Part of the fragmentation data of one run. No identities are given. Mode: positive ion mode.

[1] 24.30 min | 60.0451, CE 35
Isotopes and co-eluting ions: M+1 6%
1) 60.0451/100

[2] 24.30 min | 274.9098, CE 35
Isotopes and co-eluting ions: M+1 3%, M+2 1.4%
1) 128.9535/100
2) 234.9176/6
3) 274.9099/7

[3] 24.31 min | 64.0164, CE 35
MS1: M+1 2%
1) 51.2444/69
2) 57.5819/100

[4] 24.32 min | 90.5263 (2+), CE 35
1) 50.0158/3
2) 55.0549/3
3) 56.9655/68
4) 58.5053/3
5) 60.0450/9
6) 67.5105/25
7) 70.0658/7
8) 71.6701/3
9) 72.0450/6
10) 72.0814/100
11) 72.4667/3
12) 73.0847/14
13) 76.5157/22
14) 79.0184/20
15) 81.1836/3
16) 82.1994/2
17) 85.5209/7
18) 88.0237/17
19) 118.7022/2
20) 123.6252/3
21) 157.6050/2
22) 180.0047/3

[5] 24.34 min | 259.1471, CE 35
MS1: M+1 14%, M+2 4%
1) 56.7926/16
2) 60.7930/16
3) 63.4817/17
4) 70.4567/15
5) 70.5454/15
6) 71.7542/17
7) 73.5227/18
8) 76.9674/17
9) 87.8269/17
10) 90.4827/16
11) 94.5942/16
12) 97.6582/16
13) 99.5026/15
14) 107.7978/16
15) 112.6142/15
16) 130.6214/15
17) 168.2488/15
18) 217.1908/100

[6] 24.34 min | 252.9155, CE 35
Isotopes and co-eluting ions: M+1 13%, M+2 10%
1) 128.9535/100
2) 226.9362/18
3) 234.9176/3

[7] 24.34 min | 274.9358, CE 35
1) 128.9535/100
2) 234.9175/5

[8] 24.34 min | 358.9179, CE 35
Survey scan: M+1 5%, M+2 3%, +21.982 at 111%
1) 128.9535/100
2) 340.8817/3

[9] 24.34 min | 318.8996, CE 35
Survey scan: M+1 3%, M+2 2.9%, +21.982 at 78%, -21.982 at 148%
1) 128.9536/100
2) 234.9176/5
3) 274.9100/26

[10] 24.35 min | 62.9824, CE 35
1) 55.5720/1
2) 56.5624/1
3) 62.9824/100

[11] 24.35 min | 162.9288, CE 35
1) 57.0706/3
2) 62.9824/11
3) 89.0603/4
4) 136.9497/100
5) 154.9604/3
6) 162.9290/17

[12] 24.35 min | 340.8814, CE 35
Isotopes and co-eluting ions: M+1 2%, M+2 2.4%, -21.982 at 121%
1) 128.9535/100
2) 234.9176/8
3) 340.8817/12

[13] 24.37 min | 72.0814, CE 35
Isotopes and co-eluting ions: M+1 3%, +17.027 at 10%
1) 55.0550/22
2) 56.0502/1
3) 57.0580/7
4) 72.0814/100

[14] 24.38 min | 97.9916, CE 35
1) 56.9655/100
2) 81.0453/3

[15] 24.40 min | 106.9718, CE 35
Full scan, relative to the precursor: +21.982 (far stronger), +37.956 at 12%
1) 62.0419/100
2) 62.0488/88
3) 69.9706/84
4) 70.0524/82

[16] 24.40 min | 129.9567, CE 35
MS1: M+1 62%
1) 62.9825/16
2) 129.9570/100

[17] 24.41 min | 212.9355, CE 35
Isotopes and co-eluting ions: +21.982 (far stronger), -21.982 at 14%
1) 128.9536/100
2) 168.9464/2

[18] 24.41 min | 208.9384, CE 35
1) 128.9535/100

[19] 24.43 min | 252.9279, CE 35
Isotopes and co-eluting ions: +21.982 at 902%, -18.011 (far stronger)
1) 128.9536/100
2) 226.9364/14
3) 234.9177/4

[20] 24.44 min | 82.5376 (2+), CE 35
1) 62.0245/4
2) 71.0297/100
3) 71.5299/9
4) 80.0350/25
5) 80.5353/3
6) 82.5376/6
7) 100.0247/7
8) 118.0350/5

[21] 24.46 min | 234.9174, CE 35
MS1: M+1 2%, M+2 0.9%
1) 128.9536/100

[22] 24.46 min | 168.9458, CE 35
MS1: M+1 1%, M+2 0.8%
1) 128.9536/100

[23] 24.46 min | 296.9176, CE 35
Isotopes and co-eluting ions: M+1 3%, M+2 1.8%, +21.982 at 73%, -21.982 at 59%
1) 128.9536/100
2) 234.9178/25
3) 252.9291/4

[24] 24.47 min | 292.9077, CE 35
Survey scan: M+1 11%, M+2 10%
1) 128.9535/100
2) 226.9363/9
3) 292.9078/23

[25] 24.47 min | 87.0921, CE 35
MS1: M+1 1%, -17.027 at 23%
1) 53.0394/3
2) 58.0659/3
3) 70.0658/100
4) 87.0922/25

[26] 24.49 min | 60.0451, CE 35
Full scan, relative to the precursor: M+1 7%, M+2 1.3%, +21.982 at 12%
1) 60.0451/100

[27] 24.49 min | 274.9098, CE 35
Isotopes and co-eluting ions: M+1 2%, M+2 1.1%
1) 128.9535/100
2) 234.9176/6
3) 274.9099/7

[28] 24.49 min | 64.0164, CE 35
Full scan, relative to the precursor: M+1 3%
1) 53.4822/88
2) 55.5222/100
3) 58.2305/90

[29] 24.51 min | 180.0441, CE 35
1) 56.0500/5
2) 57.0705/6
3) 62.9824/17
4) 97.9916/12
5) 115.0586/5
6) 116.0021/37
7) 134.0124/100
8) 136.9498/7
9) 152.0231/32
10) 157.0283/9
11) 163.8019/5
12) 174.9912/11

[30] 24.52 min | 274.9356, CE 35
1) 128.9535/100
2) 234.9176/5

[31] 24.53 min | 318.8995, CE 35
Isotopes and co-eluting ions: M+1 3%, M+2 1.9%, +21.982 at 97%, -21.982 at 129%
1) 128.9535/100
2) 234.9175/5
3) 274.9099/28

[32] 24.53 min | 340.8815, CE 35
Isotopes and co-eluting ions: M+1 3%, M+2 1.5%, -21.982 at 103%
1) 128.9535/100
2) 234.9176/8
3) 340.8817/12

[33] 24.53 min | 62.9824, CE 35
1) 52.2250/1
2) 52.8968/1
3) 53.7910/1
4) 60.9565/1
5) 62.9825/100

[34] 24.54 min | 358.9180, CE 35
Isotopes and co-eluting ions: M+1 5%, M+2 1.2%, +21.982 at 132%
1) 128.9535/100
2) 234.9175/2
3) 340.8817/7

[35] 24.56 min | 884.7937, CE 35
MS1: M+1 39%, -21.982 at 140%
1) 128.9535/100
2) 446.8468/3
3) 552.8101/24
4) 592.8025/62
5) 605.7921/17
6) 614.7910/3

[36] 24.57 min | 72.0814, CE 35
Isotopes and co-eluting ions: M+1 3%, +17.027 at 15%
1) 55.0550/22
2) 56.0501/1
3) 57.0580/7
4) 72.0814/100

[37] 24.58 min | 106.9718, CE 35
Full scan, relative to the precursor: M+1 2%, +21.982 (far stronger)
1) 73.3824/97
2) 73.9602/82
3) 76.7303/100
4) 83.4385/80
5) 100.3264/98

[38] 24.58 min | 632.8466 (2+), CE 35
1) 128.9536/64
2) 234.9178/2
3) 340.8819/9
4) 358.8923/3
5) 446.8459/100
6) 464.8568/6
7) 764.7386/7

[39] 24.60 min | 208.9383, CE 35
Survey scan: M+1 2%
1) 128.9535/100

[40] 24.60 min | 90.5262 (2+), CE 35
1) 51.1676/3
2) 56.9655/62
3) 58.5054/6
4) 60.0452/13
5) 66.8588/3
6) 67.5105/20
7) 69.0738/3
8) 69.6647/3
9) 70.0658/4
10) 72.0451/9
11) 72.0814/100
12) 73.0403/3
13) 73.0847/13
14) 76.5157/32
15) 79.0185/21
16) 85.5210/8
17) 87.5492/3
18) 88.0237/22
19) 95.1434/3
20) 105.5874/3
21) 127.9023/3
22) 168.9693/3

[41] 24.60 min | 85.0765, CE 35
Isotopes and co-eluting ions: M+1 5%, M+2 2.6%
1) 55.0806/2
2) 58.0659/17
3) 68.0501/10
4) 85.0766/100

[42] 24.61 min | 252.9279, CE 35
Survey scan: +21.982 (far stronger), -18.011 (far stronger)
1) 128.9537/100
2) 226.9365/11
3) 234.9177/5

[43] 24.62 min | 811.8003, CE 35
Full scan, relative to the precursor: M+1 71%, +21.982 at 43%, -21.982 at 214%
1) 62.9824/9
2) 128.9535/100
3) 572.8062/14
4) 594.7945/4

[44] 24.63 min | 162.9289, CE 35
1) 57.0706/4
2) 62.9824/14
3) 89.0602/7
4) 136.9497/100
5) 154.9603/4
6) 162.9289/15

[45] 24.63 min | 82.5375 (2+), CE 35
1) 62.0245/4
2) 71.0297/100
3) 71.5299/9
4) 80.0349/23
5) 82.5377/6
6) 100.0247/6
7) 118.0350/4

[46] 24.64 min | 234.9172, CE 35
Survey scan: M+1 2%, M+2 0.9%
1) 128.9535/100

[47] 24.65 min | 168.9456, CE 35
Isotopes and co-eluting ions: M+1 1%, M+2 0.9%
1) 128.9535/100

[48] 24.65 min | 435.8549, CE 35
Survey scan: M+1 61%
1) 62.9824/3
2) 128.9535/100

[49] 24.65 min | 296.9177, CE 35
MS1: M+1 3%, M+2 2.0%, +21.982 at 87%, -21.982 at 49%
1) 128.9535/100
2) 234.9173/33
3) 252.9278/2

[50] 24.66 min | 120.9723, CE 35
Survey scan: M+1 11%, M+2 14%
1) 62.9825/100
2) 77.8937/6
3) 84.0717/7
4) 104.8933/8
5) 120.9724/46

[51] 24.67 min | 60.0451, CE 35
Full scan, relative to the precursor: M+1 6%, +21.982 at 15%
1) 60.0451/100

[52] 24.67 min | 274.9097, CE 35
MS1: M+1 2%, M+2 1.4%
1) 128.9535/100
2) 234.9175/5
3) 274.9099/8

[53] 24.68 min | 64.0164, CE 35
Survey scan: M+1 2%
1) 54.2279/89
2) 55.5290/77
3) 55.5806/77
4) 56.9021/75
5) 57.6507/75
6) 57.6964/94
7) 57.6982/100
8) 57.7127/98
9) 62.0456/83

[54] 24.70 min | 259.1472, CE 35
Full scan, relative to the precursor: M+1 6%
1) 86.9597/10
2) 87.9450/10
3) 128.9535/43
4) 155.0524/13
5) 193.9840/11
6) 215.9690/100
7) 231.7674/11

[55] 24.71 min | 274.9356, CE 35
1) 128.9535/100
2) 234.9175/5

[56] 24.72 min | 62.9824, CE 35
1) 53.0452/1
2) 55.9809/2
3) 62.9824/100

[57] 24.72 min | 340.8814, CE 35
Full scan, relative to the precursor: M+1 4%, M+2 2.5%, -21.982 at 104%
1) 128.9534/100
2) 234.9175/8
3) 340.8815/12

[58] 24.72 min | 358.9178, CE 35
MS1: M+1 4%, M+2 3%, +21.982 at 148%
1) 128.9535/100
2) 234.9176/3
3) 340.8817/8

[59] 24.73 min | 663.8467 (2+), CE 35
1) 128.9535/77
2) 215.4400/3
3) 446.8459/100
4) 447.3479/6
5) 658.7750/5
6) 764.7386/27
7) 800.7598/3

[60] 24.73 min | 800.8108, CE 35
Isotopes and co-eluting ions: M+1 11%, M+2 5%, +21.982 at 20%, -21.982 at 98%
1) 128.9534/100
2) 213.8376/3
3) 552.8098/49

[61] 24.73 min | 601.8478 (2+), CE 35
1) 128.9535/100
2) 446.8457/100
3) 447.3476/6
4) 455.8450/6
5) 658.7754/4
6) 764.7383/23
7) 800.7585/4

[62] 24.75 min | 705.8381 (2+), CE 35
1) 128.9535/78
2) 446.8459/13
3) 466.8423/100
4) 467.3439/6
5) 658.7745/7
6) 764.7385/29
7) 800.7575/2
8) 804.7321/2
9) 822.7415/17
10) 870.7033/6
11) 888.7151/3

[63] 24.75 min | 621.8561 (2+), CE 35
1) 128.9536/100
2) 217.6239/4
3) 413.8600/92
4) 414.3611/5
5) 552.8120/3
6) 658.7747/24
7) 698.7675/32

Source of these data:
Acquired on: Q Exactive
Latitude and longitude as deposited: 48.15 N, 123.01 W
Method: HILIC positive mode DDA
Dose: 90 nM
Time: 96 hours
Treatment: 13C7,15N-labelled homarine
Setting: Puget Sound seawater, 8 m depth, summer
Material: marine particulate matter on filter
Title: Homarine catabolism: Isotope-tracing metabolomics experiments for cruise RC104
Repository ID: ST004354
